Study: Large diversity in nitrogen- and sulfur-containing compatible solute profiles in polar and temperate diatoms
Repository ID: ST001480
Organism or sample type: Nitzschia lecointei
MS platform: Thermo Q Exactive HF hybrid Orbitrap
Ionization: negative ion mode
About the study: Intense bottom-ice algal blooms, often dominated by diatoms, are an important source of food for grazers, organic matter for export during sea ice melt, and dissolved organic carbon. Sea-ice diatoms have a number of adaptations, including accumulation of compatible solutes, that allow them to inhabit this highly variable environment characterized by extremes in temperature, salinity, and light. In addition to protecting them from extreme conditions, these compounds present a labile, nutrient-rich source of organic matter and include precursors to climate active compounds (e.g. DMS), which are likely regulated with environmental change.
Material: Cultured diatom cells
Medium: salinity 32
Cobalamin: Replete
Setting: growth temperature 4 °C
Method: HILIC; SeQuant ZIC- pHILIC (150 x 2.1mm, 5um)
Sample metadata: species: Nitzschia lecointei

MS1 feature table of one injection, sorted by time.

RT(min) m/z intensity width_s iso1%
8.25 214.080 1.4e5 23 -
8.25 213.074 1.3e5 7 -
8.25 168.836 1.3e5 25 -
8.25 155.102 9.7e4 8 -
8.25 258.976 9.2e4 6 -
8.25 180.859 7.9e4 6 -
8.27 210.931 1.3e5 12 -
8.27 172.830 1.1e5 14 -
8.30 208.934 2.9e5 27 -
8.30 136.862 2.1e5 63 -
8.30 154.505 1.6e5 6 -
8.30 115.039 8.9e4 13 -
8.32 169.098 8.6e4 13 -
8.32 232.925 6.6e4 5 -
8.33 212.960 6.0e5 48 -
8.35 81.045 1.4e5 11 -
8.36 130.040 2.8e5 18 -
8.36 60.979 1.5e5 15 -
8.38 89.023 1.5e5 33 -
8.38 111.019 7.2e4 10 -
8.39 154.505 1.6e5 9 -
8.39 488.990 1.4e5 17 -
8.41 60.869 4.1e5 10 -
8.41 196.064 1.6e5 45 -
8.41 155.910 1.4e5 20 -
8.41 61.004 1.3e5 12 -
8.41 125.035 1.1e5 10 -
8.42 214.957 2.2e5 37 -
8.42 157.907 9.6e4 29 -
8.42 257.939 7.4e4 8 -
8.42 137.891 6.6e4 21 -
8.44 60.983 6.9e5 16 -
8.44 216.942 7.1e4 11 -
8.46 370.954 1.7e5 20 -
8.46 84.008 9.0e4 27 -
8.46 149.046 7.6e4 8 -
8.46 101.023 7.6e4 21 -
8.46 74.024 6.7e4 8 -
8.49 110.035 1.4e5 11 -
8.49 286.912 7.5e4 7 -
8.50 368.958 2.5e5 48 -
8.50 175.062 9.2e4 9 -
8.52 99.019 9.7e4 8 -
8.55 61.001 6.3e5 19 -
8.55 210.932 8.6e4 8 -
8.55 95.983 6.8e4 5 -
8.56 246.057 3.9e5 84 -
8.56 159.001 1.2e5 27 -
8.56 284.268 9.8e4 15 -
8.56 92.049 9.2e4 28 -
8.56 252.919 8.9e4 38 -
8.58 198.078 1.1e5 16 -
8.58 90.009 8.0e4 8 -
8.63 313.007 8.9e4 16 -
8.63 154.502 4.9e4 8 -
8.64 232.925 8.1e4 8 -
8.64 108.901 6.5e4 8 -
8.64 148.952 5.5e4 8 -
8.66 61.017 1.3e5 11 -
8.66 143.107 7.2e4 8 -
8.67 61.027 1.3e5 41 -
8.69 120.056 2.9e5 5 -
8.69 61.004 1.3e5 23 -
8.69 96.008 7.7e4 10 -
8.71 61.027 1.2e5 8 -
8.71 175.062 6.9e4 4 -
8.71 137.035 6.4e4 7 -
8.72 439.053 1.2e5 86 -
8.72 151.025 1.0e5 5 -
8.74 94.924 6.2e5 36 -
8.74 60.869 2.7e5 11 -
8.74 213.948 1.4e5 56 -
8.74 150.041 1.1e5 7 -
8.74 96.984 6.5e4 26 -
8.75 227.472 1.3e5 24 -
8.75 60.979 9.5e4 17 -
8.75 155.101 5.4e4 6 -
8.77 81.952 1.4e5 55 -
8.77 227.475 1.3e5 17 -
8.79 154.965 2.0e5 52 -
8.79 65.997 1.5e5 15 -
8.80 60.983 4.9e5 22 -
8.82 120.056 2.6e5 7 -
8.82 159.001 1.0e5 23 -
8.82 108.019 9.1e4 7 -
8.83 108.901 7.7e4 6 -
8.83 332.982 7.0e4 7 -
8.83 215.945 5.9e4 8 -
8.85 142.972 7.4e4 7 -
8.88 123.901 9.6e4 70 -
8.88 216.942 5.8e4 9 -
8.89 95.983 6.9e4 19 -
8.89 137.035 6.8e4 6 -
8.91 60.967 4.1e5 10 -
8.91 61.017 2.0e5 6 -
8.91 209.023 9.5e4 24 -
8.91 155.910 7.4e4 16 -
8.91 256.237 5.8e4 28 -
8.92 60.869 2.4e5 7 -
8.92 439.071 1.6e5 79 -
8.94 168.836 7.0e4 12 -
8.94 264.903 6.3e4 10 -
8.96 137.891 5.4e4 18 -
8.96 214.080 5.3e4 7 -
8.97 155.037 2.2e5 65 -
8.99 256.094 4.0e5 14 -
8.99 248.925 2.8e5 58 -
8.99 96.975 2.6e5 31 -
8.99 110.925 2.3e5 23 -
8.99 60.869 2.2e5 8 -
8.99 154.505 1.7e5 24 -
8.99 152.986 1.5e5 38 -
8.99 128.900 7.7e4 28 -
8.99 132.899 7.6e4 25 -
8.99 154.859 5.7e4 8 -
9.00 61.017 2.9e5 12 -
9.00 250.922 2.2e5 58 -
9.00 154.899 2.0e5 9 -
9.00 155.500 1.9e5 13 -
9.00 107.024 1.8e5 11 -
9.00 66.009 1.7e5 10 -
9.00 198.078 1.5e5 17 -
9.00 155.102 1.3e5 13 -
9.00 116.024 1.1e5 11 -
9.00 172.062 1.0e5 11 -
9.00 162.067 9.9e4 15 -
9.00 146.035 9.5e4 11 -
9.00 216.942 7.8e4 15 -
9.00 61.027 7.3e4 5 -
9.00 184.062 6.3e4 15 -
9.02 131.035 3.3e5 7 -
9.02 116.071 1.3e5 16 -
9.02 213.073 6.8e4 8 -
9.03 145.051 4.6e5 30 -
9.03 92.024 3.2e5 13 -
9.03 136.051 2.2e5 14 -
9.03 147.067 1.7e5 7 -
9.03 121.040 8.8e4 8 -
9.03 133.040 8.7e4 19 -
9.03 138.986 7.4e4 22 -
9.03 107.037 6.9e4 12 -
9.03 134.071 6.6e4 7 -
9.03 110.898 5.6e4 25 -
9.05 154.966 1.7e5 7 -
9.06 60.983 3.5e5 11 -
9.08 152.995 2.5e5 13 -
9.09 227.474 9.1e4 16 -
9.11 214.945 4.5e5 58 10
9.13 60.957 8.6e4 10 -
9.13 60.978 5.6e4 20 -
9.13 180.859 5.5e4 27 -
9.14 61.001 3.5e5 9 -
9.14 96.921 1.7e5 72 -
9.14 113.923 4.2e4 13 -
9.16 154.505 9.3e4 7 -
9.16 284.268 4.9e4 15 -
9.16 325.185 4.1e4 13 -
9.17 112.984 1.3e5 63 -
9.17 61.017 8.5e4 6 -
9.17 124.121 6.5e4 15 -
9.17 169.097 6.0e4 26 -
9.17 173.056 5.1e4 9 -
9.17 69.008 5.1e4 6 -
9.17 100.039 4.4e4 8 -
9.19 92.049 4.4e4 17 -
9.19 228.070 3.9e4 12 -
9.20 90.009 1.3e5 22 -
9.22 108.901 6.5e4 24 -
9.22 127.075 6.1e4 18 -
9.25 74.939 2.3e5 25 -
9.25 60.979 5.9e4 18 -
9.25 191.056 3.9e4 10 -
9.25 256.060 3.1e4 6 -
9.27 155.910 1.7e5 30 -
9.27 60.869 1.3e5 7 -
9.27 157.907 1.3e5 17 -
9.27 116.034 3.9e4 10 -
9.27 330.920 3.6e4 6 -
9.27 250.049 3.0e4 6 -
9.30 146.866 3.0e5 25 -
9.30 182.012 1.2e5 17 -
9.30 130.956 4.1e4 10 -
9.30 106.922 3.8e4 11 -
9.31 60.983 2.8e5 16 -
9.31 148.863 1.0e5 26 -
9.31 91.966 3.1e4 5 -
9.33 178.858 4.0e4 11 -
9.34 164.839 1.6e5 4 -
9.34 268.902 3.7e4 8 -
9.34 242.079 3.0e4 5 -
9.34 224.039 2.9e4 8 -
9.36 131.889 3.9e5 25 -
9.36 144.869 2.6e5 34 -
9.36 112.922 2.3e5 39 -
9.36 140.975 1.9e5 19 -
9.36 248.054 1.8e5 59 -
9.36 125.945 5.2e4 16 -
9.36 216.099 4.1e4 9 -
9.37 142.972 2.0e5 24 -
9.37 197.973 9.0e4 22 -
